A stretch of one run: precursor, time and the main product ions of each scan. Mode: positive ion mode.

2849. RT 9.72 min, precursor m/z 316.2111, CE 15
peakList = [(102.089,30),(102.092,85),(110.067,31),(111.088,35),(121.071,77),(123.122,56),(128.107,82),(129.148,31),(157.869,83),(166.123,100),(181.898,31),(225.925,29),(238.798,62),(242.082,31),(255.304,96),(262.232,94),(274.905,50),(282.788,37),(304.004,77),(309.123,50)]

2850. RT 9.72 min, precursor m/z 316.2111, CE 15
peakList = [(102.091,43),(102.095,8),(220.190,22),(229.042,27),(258.721,12),(261.133,14),(263.711,32),(275.760,22),(316.209,100)]

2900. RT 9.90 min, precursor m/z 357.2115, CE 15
peakList = [(89.060,36),(140.919,71),(146.966,60),(197.223,49),(204.988,33),(269.214,62),(291.723,40),(299.028,47),(341.843,58),(347.081,100)]

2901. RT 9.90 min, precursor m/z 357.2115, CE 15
peakList = [(197.108,47),(202.198,80),(210.038,49),(224.098,41),(275.317,29),(286.169,100),(305.281,53)]

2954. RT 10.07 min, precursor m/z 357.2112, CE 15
peakList = [(69.004,34),(89.059,12),(89.062,28),(97.017,18),(127.992,61),(133.046,21),(148.113,24),(163.883,26),(163.959,100),(180.797,22),(245.275,88),(272.748,50),(288.226,22),(292.873,45),(298.118,38),(305.010,59),(305.800,25),(328.234,30),(328.732,46),(354.275,26)]

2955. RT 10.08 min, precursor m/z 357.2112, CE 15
peakList = [(71.061,100),(201.899,38),(229.198,65),(246.050,54),(345.235,33)]

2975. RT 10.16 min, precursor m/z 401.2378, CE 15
peakList = [(55.981,25),(78.940,13),(82.014,100),(89.060,16),(95.056,15),(117.105,21),(161.097,13),(189.151,26),(189.954,30),(222.169,21),(250.887,17),(264.057,20),(271.773,20),(274.736,28),(301.323,24),(314.836,29),(326.147,26),(330.865,43),(334.944,24),(356.105,13),(356.354,13),(357.696,26),(360.785,15),(372.702,32),(375.325,25),(378.067,29),(382.196,30),(391.447,68)]

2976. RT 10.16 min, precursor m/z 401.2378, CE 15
peakList = [(126.982,83),(178.162,64),(209.918,77),(248.080,38),(249.054,34),(317.284,36),(323.263,32),(327.142,83),(336.834,100),(342.132,30),(348.956,94),(354.336,47),(370.147,30),(384.015,40),(384.089,34),(384.120,32)]

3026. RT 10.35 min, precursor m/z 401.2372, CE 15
peakList = [(88.077,48),(112.154,29),(115.015,35),(134.044,45),(143.980,23),(162.002,29),(171.077,69),(192.985,74),(206.936,34),(251.153,46),(273.882,23),(292.964,46),(294.349,52),(309.703,29),(311.366,92),(316.378,35),(329.784,26),(350.070,100),(388.039,22)]

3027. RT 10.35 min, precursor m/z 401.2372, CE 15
peakList = [(145.084,25),(150.939,25),(155.089,93),(187.035,65),(287.179,38),(330.364,100),(387.399,27)]

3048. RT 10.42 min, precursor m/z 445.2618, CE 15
peakList = [(64.954,63),(82.068,58),(90.063,27),(131.002,62),(143.175,36),(149.032,33),(154.945,18),(221.033,46),(233.265,48),(252.154,57),(260.080,24),(260.275,27),(292.963,57),(296.015,45),(325.652,100),(325.958,54),(327.095,21),(327.998,18),(337.351,29),(341.301,26),(351.073,18),(351.318,68),(353.104,27),(353.177,23),(394.995,49),(420.652,33),(423.854,38),(427.981,44)]

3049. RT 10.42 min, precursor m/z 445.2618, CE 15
peakList = [(105.066,39),(123.083,32),(145.086,22),(149.021,22),(326.869,45),(366.970,28),(370.215,100),(381.311,21),(384.097,68),(394.199,16),(406.027,21),(423.771,73),(441.160,44)]

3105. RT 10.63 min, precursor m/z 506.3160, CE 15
peakList = [(89.060,25),(115.077,23),(129.067,75),(131.070,25),(133.085,47),(134.090,27),(145.081,29),(145.086,100),(177.110,29),(189.109,65),(192.083,43),(239.143,17),(332.406,60),(359.759,27),(368.824,18),(385.006,36),(391.874,56),(392.900,25),(436.204,27),(436.450,35),(456.435,36),(459.803,26),(489.284,17),(490.297,27),(492.203,17)]

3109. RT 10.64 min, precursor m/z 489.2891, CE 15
peakList = [(59.943,60),(64.905,49),(69.094,54),(79.900,85),(104.947,72),(129.902,68),(142.923,47),(145.977,57),(195.119,43),(204.207,38),(219.175,35),(229.876,50),(245.193,34),(259.941,37),(261.266,65),(267.701,84),(271.089,37),(318.382,37),(333.362,49),(349.800,49),(387.166,35),(413.329,38),(422.798,49),(441.130,63),(462.370,66),(464.213,56),(464.235,100),(483.394,59)]

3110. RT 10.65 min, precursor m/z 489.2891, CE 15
peakList = [(198.944,53),(245.115,68),(278.237,85),(290.107,38),(297.233,32),(313.844,60),(335.977,87),(337.124,100),(367.145,34),(371.283,74),(407.687,66),(428.054,98),(478.746,60)]

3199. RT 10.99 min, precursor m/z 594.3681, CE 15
peakList = [(109.064,31),(140.085,30),(157.101,28),(157.171,31),(198.900,29),(224.810,36),(258.051,29),(305.197,33),(336.981,30),(352.685,33),(370.276,100),(380.231,28),(399.213,29),(406.845,35),(415.233,35),(427.904,32),(432.915,34),(488.153,30),(489.284,57),(490.742,39),(525.318,47),(532.634,35),(540.647,43),(542.291,31),(567.344,35),(574.295,44),(577.334,32),(588.989,32)]

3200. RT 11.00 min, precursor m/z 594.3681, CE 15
peakList = [(89.061,82),(164.084,56),(269.161,54),(277.160,75),(280.132,41),(314.185,69),(372.212,51),(381.934,60),(385.201,59),(408.175,40),(411.196,42),(413.736,43),(430.117,42),(438.220,67),(444.747,41),(455.932,43),(466.258,41),(466.788,62),(502.261,64),(506.048,42),(525.549,47),(551.273,37),(561.980,94),(577.341,100),(582.849,43),(584.010,34),(586.980,49),(591.911,58)]

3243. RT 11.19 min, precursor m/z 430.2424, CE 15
peakList = [(72.966,5),(115.041,8),(128.112,8),(159.067,27),(173.063,5),(198.141,5),(207.092,5),(209.059,8),(213.964,12),(216.123,100),(217.121,9),(242.137,5),(252.211,7),(260.114,15),(262.100,5),(262.274,5),(265.736,10),(267.767,8),(302.012,7),(333.326,23),(358.270,12),(369.439,6),(376.759,19),(393.369,14),(399.049,7),(399.886,16),(427.783,10),(430.238,6)]

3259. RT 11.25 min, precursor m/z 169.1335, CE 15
peakList = [(51.912,55),(81.980,42),(96.044,100),(98.019,49),(98.048,16),(98.062,41),(116.122,42),(129.156,22),(160.034,18),(164.939,92),(169.131,32)]

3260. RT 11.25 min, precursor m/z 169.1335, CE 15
peakList = [(96.046,100),(108.078,31),(157.086,44),(159.689,30)]

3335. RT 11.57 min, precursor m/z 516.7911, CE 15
peakList = [(87.045,39),(89.062,100),(90.105,32),(97.029,32),(100.991,70),(127.076,21),(142.053,18),(155.093,36),(156.092,83),(171.138,76),(185.083,35),(193.100,22),(208.126,32),(214.917,23),(243.124,38),(305.183,19),(309.946,27),(319.104,37),(328.908,26),(371.282,31),(376.222,35),(382.131,51),(395.022,98),(402.212,73),(425.708,20),(436.498,43),(440.651,29),(470.659,21)]

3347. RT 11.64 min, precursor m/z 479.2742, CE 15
peakList = [(90.061,52),(97.996,56),(111.048,54),(134.027,58),(136.078,87),(169.015,67),(181.025,50),(187.097,48),(203.251,48),(210.266,38),(213.077,44),(231.920,88),(261.116,48),(286.753,52),(296.220,38),(298.891,98),(307.920,46),(323.787,44),(326.203,62),(332.913,54),(371.855,54),(397.213,38),(398.982,100),(414.044,48),(428.674,40),(429.227,40),(459.226,44),(468.741,75)]

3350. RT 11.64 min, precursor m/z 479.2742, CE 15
peakList = [(73.064,46),(89.063,78),(125.055,70),(201.046,49),(310.325,38),(317.144,70),(359.117,43),(377.118,49),(379.207,41),(399.230,41),(425.097,100),(432.842,57),(434.040,95),(435.492,51)]

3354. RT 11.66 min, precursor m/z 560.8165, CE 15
peakList = [(93.033,85),(111.045,71),(112.047,98),(114.095,59),(121.060,75),(122.061,64),(213.098,84),(248.304,53),(259.088,56),(270.809,67),(272.096,75),(327.194,65),(355.986,56),(372.225,62),(394.667,84),(400.807,71),(411.113,75),(413.192,55),(422.517,56),(433.288,62),(447.752,51),(451.220,67),(458.880,64),(459.255,62),(475.675,64),(484.488,100),(533.674,56),(557.181,58)]

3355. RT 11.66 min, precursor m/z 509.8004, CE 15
peakList = [(99.068,36),(111.043,39),(150.095,34),(155.070,86),(180.069,41),(182.079,77),(195.098,46),(237.207,36),(240.870,41),(243.123,29),(250.870,36),(251.948,46),(284.141,29),(299.183,38),(311.081,68),(313.842,48),(317.029,73),(331.167,45),(351.683,71),(416.196,41),(431.160,30),(437.137,73),(451.165,52),(454.058,41),(466.676,57),(474.059,100),(487.542,80),(499.181,50)]

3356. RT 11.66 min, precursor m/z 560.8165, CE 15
peakList = [(83.052,33),(89.059,61),(89.062,28),(100.115,25),(112.075,18),(124.971,19),(133.087,100),(155.068,27),(203.103,28),(207.125,24),(235.099,41),(237.155,25),(250.122,28),(290.131,63),(324.207,49),(336.189,54),(346.888,25),(367.074,25),(387.396,92),(417.171,26),(423.746,33),(430.241,96),(456.691,25),(463.268,27),(489.249,33),(500.275,43),(532.255,48),(534.717,22)]

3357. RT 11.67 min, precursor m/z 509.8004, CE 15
peakList = [(109.030,31),(120.083,22),(129.069,29),(133.087,60),(186.885,26),(191.089,29),(225.164,32),(237.813,100),(252.141,25),(255.154,22),(262.210,22),(262.269,23),(282.169,60),(282.812,29),(288.179,23),(294.023,31),(305.347,100),(316.193,23),(328.156,69),(347.159,51),(351.850,46),(371.339,29),(403.148,23),(405.985,42),(449.300,80),(466.933,49),(469.013,40),(503.283,40)]

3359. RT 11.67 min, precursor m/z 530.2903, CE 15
peakList = [(58.039,5),(71.063,5),(86.032,5),(103.040,5),(138.093,5),(146.059,5),(154.013,5),(177.113,5),(182.232,5),(187.143,100),(268.276,5),(310.859,7),(320.718,6),(330.251,10),(335.344,5),(339.141,5),(353.218,7),(366.167,7),(377.371,10),(402.098,9),(409.254,9),(425.160,6),(427.386,6),(465.665,7),(476.702,11),(486.213,6),(500.482,8),(511.382,5)]

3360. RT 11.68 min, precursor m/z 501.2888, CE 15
peakList = [(103.041,48),(109.064,21),(116.061,34),(123.081,100),(125.061,38),(133.083,38),(153.056,23),(155.071,28),(162.091,23),(195.123,24),(199.093,23),(201.075,33),(235.788,23),(308.160,36),(361.788,22),(368.654,20),(374.246,33),(374.815,30),(377.241,41),(401.682,70),(438.442,20),(438.923,67),(449.121,26),(451.182,23),(465.259,23),(472.937,26),(484.685,37),(487.671,24)]

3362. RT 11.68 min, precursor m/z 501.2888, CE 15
peakList = [(70.066,62),(73.028,69),(79.057,51),(86.059,100),(89.060,33),(111.044,29),(134.091,60),(163.095,89),(206.955,30),(229.947,40),(239.152,25),(257.276,75),(271.168,29),(299.140,80),(304.950,29),(309.763,78),(330.767,31),(362.853,42),(375.753,71),(407.787,35),(419.204,36),(442.056,85),(465.235,96),(466.952,80),(486.098,73)]

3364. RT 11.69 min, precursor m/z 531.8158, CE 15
peakList = [(59.980,45),(60.996,82),(87.043,35),(102.993,46),(108.018,56),(114.090,82),(129.964,38),(157.928,42),(164.039,42),(166.875,38),(181.056,33),(186.091,80),(203.178,33),(214.071,88),(274.212,35),(279.907,52),(291.247,40),(306.923,38),(307.891,36),(319.149,59),(359.974,67),(394.381,58),(414.094,60),(426.251,42),(446.184,99),(451.893,100),(521.251,44),(522.131,49)]

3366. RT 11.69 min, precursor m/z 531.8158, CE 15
peakList = [(99.047,30),(113.060,24),(129.057,26),(140.080,28),(143.082,100),(157.104,38),(228.159,22),(241.960,22),(277.812,25),(291.171,51),(308.124,33),(319.189,23),(327.206,38),(343.275,26),(371.275,31),(379.275,25),(380.910,24),(404.236,32),(412.230,25),(414.958,25),(425.386,32),(431.261,27),(433.241,23),(447.865,58),(494.219,26),(494.285,28),(501.878,25),(505.577,57)]

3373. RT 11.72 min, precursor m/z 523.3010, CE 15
peakList = [(89.061,69),(103.041,36),(111.045,93),(131.070,56),(138.822,54),(173.092,36),(177.118,57),(195.123,42),(213.984,46),(217.103,57),(230.746,38),(320.168,100),(331.821,44),(358.191,51),(376.878,60),(380.195,57),(400.360,47),(420.824,47),(422.147,69),(429.194,50),(446.348,61),(450.148,47),(463.498,50),(466.303,43),(491.314,38),(496.430,42),(497.933,57),(518.306,56)]

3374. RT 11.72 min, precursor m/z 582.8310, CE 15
peakList = [(111.043,39),(123.048,37),(134.063,49),(155.071,54),(164.104,35),(209.163,49),(224.129,75),(240.129,72),(257.125,39),(282.285,39),(289.149,35),(293.156,37),(326.158,41),(335.118,37),(357.411,53),(366.842,52),(376.203,56),(461.337,43),(478.253,57),(481.247,34),(489.959,71),(498.898,100),(523.289,39),(567.236,43),(567.812,38),(575.683,42),(578.985,73),(580.664,43)]

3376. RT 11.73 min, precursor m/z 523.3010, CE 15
peakList = [(89.060,57),(93.999,47),(103.041,26),(107.014,33),(111.045,46),(111.067,31),(131.072,59),(143.006,48),(151.096,48),(173.079,43),(187.087,71),(210.152,33),(227.177,26),(244.205,48),(269.152,100),(290.680,40),(322.244,34),(330.813,57),(331.195,55),(435.221,69),(436.190,26),(451.006,34),(459.177,52),(475.279,43)]

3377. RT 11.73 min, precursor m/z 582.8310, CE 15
peakList = [(86.062,46),(103.039,48),(112.079,46),(113.060,46),(125.062,44),(137.058,41),(151.075,43),(252.091,56),(267.112,49),(269.160,60),(296.158,41),(305.873,79),(315.192,68),(316.675,52),(327.150,41),(337.234,89),(354.233,41),(374.726,46),(377.689,75),(413.244,48),(423.270,54),(454.270,51),(467.275,44),(481.699,59),(492.596,70),(535.331,100),(565.214,48),(578.982,51)]

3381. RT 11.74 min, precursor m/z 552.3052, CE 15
peakList = [(83.047,28),(133.088,39),(135.046,63),(138.089,37),(184.070,25),(185.021,61),(195.128,28),(199.094,33),(238.191,46),(263.187,25),(279.107,45),(287.144,24),(288.161,24),(308.199,28),(344.305,47),(401.191,25),(458.370,21),(466.165,36),(494.289,67),(498.127,30),(505.170,37),(510.228,22),(514.977,30),(521.793,28),(523.347,28),(524.611,100),(527.443,76),(542.683,51)]

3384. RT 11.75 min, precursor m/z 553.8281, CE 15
peakList = [(89.026,24),(99.045,24),(103.076,32),(127.073,26),(133.083,24),(135.089,23),(141.057,21),(155.063,24),(162.091,29),(163.096,31),(199.099,24),(245.153,20),(245.212,82),(301.129,19),(303.170,22),(326.181,34),(353.212,27),(362.698,23),(402.679,38),(409.146,36),(453.272,22),(461.782,53),(488.240,22),(499.801,100),(513.105,21),(520.114,22),(526.288,21),(552.268,49)]

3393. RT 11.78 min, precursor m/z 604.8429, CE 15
peakList = [(87.045,46),(89.058,59),(109.027,41),(133.082,45),(157.949,55),(174.130,50),(190.105,58),(287.175,53),(300.682,47),(325.195,50),(337.161,74),(375.737,45),(437.906,43),(439.391,80),(452.263,100),(459.224,70),(467.255,47),(526.293,53),(529.193,54),(532.280,64),(546.262,47),(555.292,61),(556.746,46),(556.962,99),(581.275,43),(597.437,68),(599.197,62),(603.284,72)]

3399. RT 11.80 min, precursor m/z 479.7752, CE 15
peakList = [(65.934,51),(111.046,55),(116.897,62),(127.076,48),(137.060,50),(165.040,76),(185.038,88),(191.990,80),(227.144,36),(263.972,100),(298.828,80),(306.717,56),(310.982,42),(314.248,38),(324.268,62),(332.125,77),(336.301,59),(345.347,85),(346.160,65),(351.036,45),(353.345,50),(369.374,35),(374.443,39),(406.021,39),(406.704,89),(426.988,36),(433.479,65),(473.270,41)]

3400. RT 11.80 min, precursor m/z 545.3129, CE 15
peakList = [(89.061,100),(91.055,12),(125.058,30),(131.068,11),(133.085,21),(155.099,20),(177.116,10),(195.123,9),(195.128,11),(283.174,13),(331.167,10),(343.911,39),(367.337,11),(372.229,9),(391.247,9),(399.185,13),(400.108,26),(401.201,22),(402.746,11),(410.238,18),(415.251,21),(463.786,13),(473.004,10),(496.440,15),(515.926,21),(525.651,10),(529.340,11),(529.905,12)]

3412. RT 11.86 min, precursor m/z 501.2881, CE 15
peakList = [(111.045,95),(124.037,74),(137.062,93),(145.167,71),(153.051,40),(162.084,52),(164.818,38),(195.120,67),(200.232,69),(235.094,45),(243.121,43),(269.136,48),(305.159,36),(333.191,52),(358.110,100),(359.164,43),(377.178,67),(455.161,45),(483.144,38)]

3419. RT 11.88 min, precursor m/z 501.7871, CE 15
peakList = [(67.045,27),(75.980,29),(87.046,32),(90.061,40),(97.066,60),(109.065,52),(111.043,45),(123.044,31),(133.090,29),(138.093,31),(149.059,31),(174.055,40),(176.049,45),(182.091,39),(199.182,52),(209.256,40),(225.113,40),(241.104,100),(250.001,31),(252.149,53),(261.157,39),(296.100,35),(303.714,32),(303.867,31),(438.281,63),(460.662,32),(483.106,39),(494.815,76)]

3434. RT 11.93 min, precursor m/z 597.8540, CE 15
peakList = [(86.062,58),(87.046,60),(95.049,20),(123.082,21),(133.083,41),(133.089,100),(162.112,22),(177.112,42),(195.123,37),(196.134,24),(199.099,19),(224.131,19),(224.815,29),(262.136,23),(327.203,35),(350.713,29),(364.726,30),(372.230,21),(413.220,30),(416.204,24),(431.220,44),(453.837,24),(459.222,24),(461.936,73),(486.090,71),(557.787,24),(571.189,24),(596.298,24)]

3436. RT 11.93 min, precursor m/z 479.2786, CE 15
peakList = [(74.031,43),(84.054,62),(89.061,43),(95.048,52),(103.040,37),(114.094,36),(131.051,34),(199.093,27),(199.099,100),(224.113,41),(233.143,32),(241.064,30),(248.041,26),(251.084,36),(274.136,52),(288.117,36),(327.198,69),(334.234,37),(359.276,37),(453.207,28)]

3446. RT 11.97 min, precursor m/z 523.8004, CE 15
peakList = [(74.033,17),(82.065,100),(87.047,29),(94.043,21),(111.044,28),(131.071,24),(137.060,47),(143.066,24),(151.077,63),(174.086,21),(180.080,29),(182.152,28),(183.160,17),(199.136,15),(228.167,26),(268.716,86),(305.159,34),(327.198,21),(327.206,15),(337.308,22),(389.694,21),(425.221,16),(430.910,65),(445.060,32),(465.211,24),(481.098,17),(494.249,39),(515.364,17)]

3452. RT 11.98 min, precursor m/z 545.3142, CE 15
peakList = [(89.062,44),(104.041,18),(119.047,27),(129.055,15),(133.086,100),(139.071,14),(151.092,21),(182.189,15),(199.047,31),(214.122,25),(214.915,22),(217.103,22),(227.174,19),(261.131,18),(294.147,37),(328.202,33),(331.171,21),(339.194,19),(404.800,14),(426.247,21),(455.834,16),(511.400,14),(528.305,19),(541.035,31)]

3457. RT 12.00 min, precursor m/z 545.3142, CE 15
peakList = [(68.049,31),(89.059,100),(93.072,53),(112.075,33),(113.063,26),(133.088,32),(134.089,61),(137.058,35),(137.063,46),(155.068,31),(173.069,28),(182.160,35),(199.096,27),(210.154,27),(211.086,41),(243.121,35),(245.103,30),(257.227,46),(277.048,27),(283.175,30),(300.110,31),(331.169,70),(348.261,30),(393.203,34),(396.721,28),(414.267,32),(419.224,24),(507.237,27)]

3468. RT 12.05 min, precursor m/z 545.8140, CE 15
peakList = [(73.032,32),(87.046,38),(89.060,100),(90.080,48),(95.053,36),(111.043,61),(112.049,24),(121.026,16),(128.047,16),(132.101,34),(133.088,38),(147.080,38),(149.058,18),(175.057,39),(210.152,22),(232.275,24),(239.153,38),(265.169,39),(273.124,20),(327.206,18),(349.155,35),(363.921,18),(400.148,16),(449.232,40),(450.355,18),(502.291,22),(523.804,69),(531.309,49)]

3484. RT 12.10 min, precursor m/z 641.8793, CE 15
peakList = [(87.040,28),(89.061,19),(113.061,22),(133.090,31),(150.174,23),(153.057,17),(156.948,25),(177.115,100),(199.099,18),(235.823,17),(239.144,19),(315.143,30),(366.175,19),(381.193,21),(411.180,19),(415.298,38),(419.972,20),(424.408,28),(440.349,19),(507.299,71),(517.784,19),(526.146,18),(574.007,25),(580.459,19),(610.356,19),(611.327,31),(625.331,28),(633.362,27)]

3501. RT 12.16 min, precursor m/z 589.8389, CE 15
peakList = [(79.054,25),(89.059,100),(90.063,47),(111.043,20),(112.080,22),(133.085,52),(137.058,25),(153.055,25),(157.066,73),(177.114,45),(181.085,20),(199.096,31),(240.149,56),(309.185,27),(333.190,28),(349.855,37),(358.270,34),(372.036,34),(415.255,25),(435.214,26),(454.043,42),(463.091,21),(474.296,26),(505.308,29),(561.322,65),(567.829,56),(582.383,97),(585.345,29)]

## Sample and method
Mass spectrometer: Waters SYNAPT G2-S
